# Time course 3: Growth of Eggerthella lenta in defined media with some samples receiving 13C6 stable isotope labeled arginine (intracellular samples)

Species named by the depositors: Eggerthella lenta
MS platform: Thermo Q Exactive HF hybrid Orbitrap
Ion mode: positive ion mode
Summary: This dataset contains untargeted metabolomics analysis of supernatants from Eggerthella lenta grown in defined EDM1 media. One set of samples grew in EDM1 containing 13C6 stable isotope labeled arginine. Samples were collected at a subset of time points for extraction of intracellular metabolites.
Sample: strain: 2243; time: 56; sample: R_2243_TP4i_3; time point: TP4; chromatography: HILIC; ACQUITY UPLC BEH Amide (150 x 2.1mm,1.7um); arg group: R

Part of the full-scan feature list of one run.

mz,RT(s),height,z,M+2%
195.113,82,1.1e5,-,-
141.929,82,1.0e5,-,-
74.085,82,9.9e4,-,-
114.437,82,9.6e4,-,-
214.977,82,9.5e4,-,-
73.084,82,9.5e4,-,-
171.186,82,8.5e4,-,-
160.133,82,7.9e4,-,-
183.115,82,6.7e4,-,-
331.917,82,6.4e4,-,-
108.518,82,6.2e4,-,-
76.039,83,7.0e4,-,-
97.973,83,7.6e4,-,-
112.112,83,6.3e4,-,-
107.073,84,3.9e5,-,-
330.247,84,1.8e5,-,-
507.203,84,1.7e5,-,-
224.142,84,1.3e5,-,-
174.149,84,1.0e5,-,-
106.065,84,8.0e4,-,-
153.139,84,7.5e4,-,-
390.798,84,6.4e4,-,-
337.122,84,5.9e4,-,-
99.948,84,4.9e4,-,-
214.148,84,3.5e5,-,-
264.244,84,1.2e5,-,-
289.293,84,1.0e5,-,-
99.969,84,9.9e4,-,-
140.967,84,9.1e4,-,-
146.987,84,8.8e4,-,-
432.823,84,8.7e4,-,-
434.822,84,8.2e4,-,-
183.032,84,8.2e4,-,-
276.897,84,7.2e4,-,-
93.074,84,6.0e4,-,-
316.797,84,5.2e4,-,-
198.177,85,2.8e5,-,-
96.045,85,1.4e5,-,-
74.109,85,1.0e5,-,-
186.168,85,9.9e4,-,-
118.943,85,8.7e4,-,-
156.102,85,7.1e4,-,-
277.860,85,7.1e4,-,-
105.070,85,6.2e4,-,-
99.055,85,5.8e4,-,-
198.149,85,7.2e5,-,-
216.160,85,5.4e5,-,-
209.138,85,2.3e5,-,-
211.200,85,2.2e5,-,-
330.301,85,2.0e5,-,-
182.998,85,1.2e5,-,-
224.988,85,1.2e5,-,-
304.892,85,1.1e5,-,-
408.788,85,1.0e5,-,-
318.887,85,9.0e4,-,-
170.154,85,8.5e4,-,-
78.042,85,8.5e4,-,-
505.750,85,7.1e4,-,-
356.044,85,6.9e4,-,-
237.196,85,6.1e4,-,-
91.054,85,6.0e4,-,-
298.893,85,6.0e4,-,-
304.902,85,5.8e4,-,-
228.008,85,5.7e4,-,-
213.974,85,5.5e4,-,-
161.973,85,5.4e4,-,-
177.999,85,5.0e4,-,-
341.924,86,2.1e5,-,-
144.976,86,1.5e5,-,-
214.123,86,1.1e5,-,-
200.192,86,1.1e5,-,-
306.902,86,1.0e5,-,-
175.087,86,1.0e5,-,-
182.941,86,9.1e4,-,-
449.814,86,8.2e4,-,-
197.168,86,7.4e4,-,-
221.994,86,7.0e4,-,-
117.074,86,4.7e4,-,-
142.000,86,5.9e4,-,-
143.126,86,4.4e4,-,-
165.112,87,8.8e4,-,-
174.055,87,7.0e4,-,-
218.091,87,6.7e4,-,-
138.092,87,5.3e5,-,-
354.932,87,1.5e5,-,-
236.212,87,9.4e4,-,-
117.960,87,5.8e4,-,-
293.882,87,4.7e4,-,-
60.045,88,5.2e5,-,-
215.104,88,1.2e5,-,-
140.967,88,9.1e4,-,-
214.130,88,7.5e4,-,-
239.232,88,6.8e4,-,-
247.145,88,6.3e4,-,-
241.228,88,6.1e4,-,-
99.092,88,5.2e4,-,-
214.030,88,3.0e5,-,-
184.989,88,1.4e5,-,-
183.001,88,8.1e4,-,-
197.168,88,7.2e4,-,-
122.964,88,4.7e4,-,-
184.134,89,3.8e5,-,-
202.143,89,1.5e5,-,-
288.199,89,1.4e5,-,-
113.071,89,9.9e4,-,-
136.076,89,6.9e4,-,-
214.205,89,6.7e4,-,-
144.992,89,5.9e4,-,-
285.290,90,1.3e5,-,-
182.970,90,7.0e4,-,-
144.971,90,5.3e4,-,-
402.358,90,4.3e4,-,-
198.177,90,3.0e5,-,-
214.035,90,2.9e5,-,-
99.969,90,8.5e4,-,-
253.165,90,7.8e4,-,-
90.091,90,7.7e4,-,-
244.136,90,7.0e4,-,-
206.067,90,6.2e4,-,-
258.886,90,5.6e4,-,-
313.144,90,5.5e4,-,-
127.123,90,5.1e4,-,-
86.060,91,3.5e5,-,-
161.092,91,1.3e5,-,-
144.066,91,1.3e5,-,-
99.014,91,1.0e5,-,-
198.196,91,8.8e4,-,-
214.057,91,8.7e4,-,-
196.183,91,7.7e4,-,-
199.152,91,7.7e4,-,-
219.048,92,4.4e4,-,-
214.144,92,4.2e5,-,-
97.040,92,1.7e5,-,-
214.977,92,1.2e5,-,-
213.209,92,1.2e5,-,-
70.942,92,6.5e4,-,-
208.170,92,4.9e4,-,-
183.115,92,4.7e4,-,-
222.205,92,4.4e4,-,-
99.055,93,5.2e4,-,-
98.014,93,4.2e4,-,-
141.991,94,9.7e4,-,-
84.045,94,7.9e4,-,-
98.060,94,7.8e4,-,-
214.059,94,7.5e4,-,-
180.138,94,6.8e4,-,-
182.968,94,6.5e4,-,-
213.972,94,5.4e4,-,-
214.211,94,5.4e4,-,-
141.952,95,3.0e5,-,-
110.522,95,7.7e4,-,-
123.081,95,5.0e4,-,-
167.090,95,4.9e4,-,-
174.113,95,4.2e4,-,-
296.171,95,4.2e4,-,-
214.034,95,3.6e5,1,-
214.064,95,1.3e5,-,-
140.967,95,7.9e4,-,-
217.098,95,7.9e4,-,-
318.908,95,7.3e4,-,-
214.051,95,6.5e4,-,-
139.993,95,4.3e4,-,-
212.165,95,8.8e4,-,-
357.348,95,8.8e4,-,-
276.897,95,5.8e4,-,-
183.962,95,5.2e4,-,-
131.163,95,5.1e4,-,-
105.070,95,4.5e4,-,-
188.128,96,5.9e5,-,-
198.149,96,5.2e5,-,-
272.295,96,3.3e5,1,-
328.893,96,1.1e5,-,-
197.169,96,7.6e4,-,-
137.107,96,7.3e4,-,-
111.055,96,6.3e4,-,-
93.074,96,6.2e4,-,-
109.022,96,6.0e4,-,-
309.895,96,5.6e4,-,-
143.090,96,4.1e4,-,-
136.112,97,5.6e5,-,-
79.021,97,4.9e5,-,-
302.269,97,4.0e5,1,-
214.031,97,3.4e5,-,-
182.977,97,2.6e5,-,-
233.186,97,2.1e5,-,-
183.985,97,2.1e5,-,-
144.976,97,1.5e5,-,-
211.180,97,1.4e5,-,-
283.074,97,1.2e5,-,-
198.196,97,8.9e4,-,-
196.152,97,8.3e4,-,-
214.045,97,6.2e4,-,-
304.902,97,5.8e4,-,-
159.027,97,5.5e4,-,-
438.379,97,5.4e4,-,-
143.126,97,4.9e4,-,-
161.973,97,4.4e4,-,-
74.085,97,9.1e4,-,-
99.014,97,7.6e4,-,-
218.154,97,6.5e4,-,-
92.037,98,5.5e5,-,-
184.989,98,1.4e5,-,-
214.060,98,1.0e5,-,-
240.181,98,3.8e5,-,-
214.050,98,1.1e5,-,-
407.824,98,6.8e4,-,-
206.139,98,6.4e4,-,-
212.149,99,2.7e5,-,-
89.060,99,2.4e5,-,-
206.995,99,2.3e5,-,-
133.086,99,1.2e5,-,-
220.170,99,7.2e4,-,-
208.170,99,6.2e4,-,-
254.223,99,6.1e4,-,-
90.507,99,5.1e4,-,-
99.014,100,9.5e4,-,-
198.196,100,9.5e4,-,-
196.184,100,8.1e4,-,-
183.001,100,6.9e4,-,-
177.112,100,6.0e4,-,-
247.156,100,4.7e4,-,-
214.071,100,3.4e5,-,-
141.954,100,3.2e5,-,-
198.177,100,3.1e5,-,-
196.162,100,2.6e5,-,-
183.150,100,2.4e5,-,-
144.977,100,1.5e5,-,-
140.991,100,1.1e5,-,-
165.139,100,9.9e4,-,-
187.981,100,9.4e4,-,-
152.100,100,8.9e4,-,-
236.213,100,7.7e4,-,-
110.060,100,7.5e4,-,-
228.008,100,6.0e4,-,-
173.079,100,5.9e4,-,-
156.150,100,5.9e4,-,-
187.017,100,4.6e4,-,-
182.978,101,2.7e5,-,-
214.972,101,1.3e5,-,-
333.320,101,1.3e5,-,-
332.330,101,6.7e4,-,-
209.946,101,6.6e4,-,-
196.155,101,2.9e5,-,-
152.071,101,9.3e4,-,-
136.022,101,5.5e4,-,-
168.123,102,4.2e5,-,-
141.967,102,2.7e5,-,-
74.099,102,1.8e5,-,-
185.101,102,1.1e5,-,-
124.076,102,9.2e4,-,-
141.102,102,4.9e4,-,-
139.993,102,4.5e4,-,-
200.128,103,1.7e5,-,-
123.055,103,7.2e5,-,-
121.040,103,4.6e5,-,-
198.177,103,2.6e5,-,-
160.133,103,5.3e4,-,-
182.022,103,4.6e4,-,-
214.977,104,9.3e4,-,-
213.208,104,7.8e4,-,-
190.123,104,6.9e4,-,-
197.168,104,1.1e5,-,-
214.054,104,7.1e4,-,-
357.824,104,5.4e4,-,-
298.893,104,4.3e4,-,-
159.027,105,4.5e4,-,-
156.102,105,3.3e5,-,-
174.113,105,1.9e5,-,-
183.985,105,1.5e5,-,-
215.105,105,1.2e5,-,-
193.134,105,7.0e4,-,-
313.144,105,6.1e4,-,-
145.097,105,5.3e4,-,-
337.121,105,4.5e4,-,-
176.144,105,4.5e4,-,-
283.175,106,5.9e5,1,-
332.316,106,5.3e5,-,-
93.045,106,4.8e5,-,-
241.999,106,2.8e5,-,-
146.060,106,2.5e5,-,-
182.976,106,2.3e5,-,-
200.972,106,1.4e5,-,-
243.997,106,1.0e5,-,-
99.014,106,1.0e5,-,-
122.037,106,8.5e4,-,-
140.967,106,8.3e4,-,-
182.940,106,6.7e4,-,-
246.243,106,5.0e4,-,-
110.097,106,5.0e4,-,-
90.507,106,4.9e4,-,-
140.047,106,1.8e5,-,-
214.123,106,7.7e4,-,-
331.916,106,6.3e4,-,-
183.032,106,6.3e4,-,-
196.180,107,2.3e5,-,-
170.154,107,5.2e4,-,-
74.100,108,1.6e5,-,-
170.097,108,9.9e4,-,-
248.129,108,8.9e4,-,-
141.990,108,7.9e4,-,-
123.092,108,7.3e4,-,-
117.110,108,6.2e4,-,-
338.342,108,5.3e4,-,-
178.991,108,5.1e4,-,-
139.993,108,4.4e4,-,-
99.969,108,6.8e4,-,-
171.186,108,4.3e4,-,-
298.134,109,1.3e5,-,-
99.092,109,6.0e4,-,-
200.074,109,4.8e4,-,-
344.228,110,6.9e5,1,-
337.121,110,5.8e4,-,-
221.011,111,9.9e4,-,-
71.049,111,6.8e4,-,-
237.196,111,5.8e4,-,-
201.976,111,5.0e4,-,-
142.000,111,4.2e4,-,-
202.123,111,2.0e5,-,-
96.961,111,1.6e5,-,-
144.976,111,1.3e5,-,-
250.986,111,1.1e5,-,-
350.910,111,6.3e4,-,-
258.886,111,6.1e4,-,-
247.217,111,5.9e4,-,-
117.960,111,5.9e4,-,-
238.089,111,5.4e4,-,-
110.060,111,4.5e4,-,-
130.050,111,4.5e4,-,-
228.232,111,4.5e4,-,-
88.076,112,6.7e5,-,-
388.254,112,3.7e5,1,-
214.150,112,2.5e5,-,-
182.976,112,2.2e5,-,-
96.044,112,6.8e4,-,-
76.039,112,6.6e4,-,-
140.967,112,6.5e4,-,-
223.054,112,5.4e4,-,-
125.090,112,5.2e4,-,-
104.959,112,4.5e4,-,-
84.045,112,4.3e4,-,-
182.978,113,2.9e5,-,-
196.161,113,2.6e5,-,-
99.969,113,8.9e4,-,-
200.237,113,7.3e4,-,-
156.150,113,6.0e4,-,-
233.122,113,5.5e4,-,-
103.131,113,5.3e4,-,-
151.131,113,4.3e4,-,-
144.976,113,1.4e5,-,-
145.097,113,4.6e4,-,-
107.073,114,1.4e5,-,-
309.327,114,1.1e5,-,-
121.089,114,8.5e4,-,-
161.974,114,4.7e4,-,-
197.166,115,6.8e4,-,-
209.946,115,5.3e4,-,-
122.477,115,5.1e4,-,-
123.094,116,2.6e5,-,-
432.281,116,2.0e5,-,-
108.518,116,5.6e4,-,-
159.027,116,4.1e4,-,-
178.035,116,4.5e4,-,-
219.048,116,4.3e4,-,-
116.071,117,7.2e5,-,-
246.152,117,6.0e5,1,-
214.112,117,2.3e5,-,-
197.167,117,7.9e4,-,-
217.098,117,7.2e4,-,-
234.115,117,6.2e4,-,-
237.196,117,5.2e4,-,-
214.048,117,5.0e4,-,-
208.181,118,2.7e5,1,-
230.248,118,2.7e5,-,-
329.316,118,1.9e5,-,-
182.977,118,1.8e5,-,-
208.154,118,8.0e4,-,-
140.967,118,7.6e4,-,-
187.144,118,5.2e4,-,-
105.070,118,5.0e4,-,-
214.070,118,2.8e5,-,-
227.175,118,2.7e5,-,-
180.102,118,2.1e5,-,-
226.012,118,1.4e5,-,-
277.860,118,4.7e4,-,-
183.001,119,7.0e4,-,-
99.948,119,4.3e4,-,-
99.014,120,1.2e5,-,-
370.368,120,7.6e4,-,-
330.320,120,4.3e4,-,-
476.307,120,1.7e5,-,-
214.120,120,1.6e5,-,-
214.976,120,9.1e4,-,-
213.209,120,8.1e4,-,-
331.917,120,5.6e4,-,-
169.076,120,4.4e4,-,-
330.300,121,9.9e4,-,-
77.999,121,5.8e4,-,-
343.212,121,4.8e4,-,-
176.144,121,4.5e4,-,-
159.027,121,4.3e4,-,-
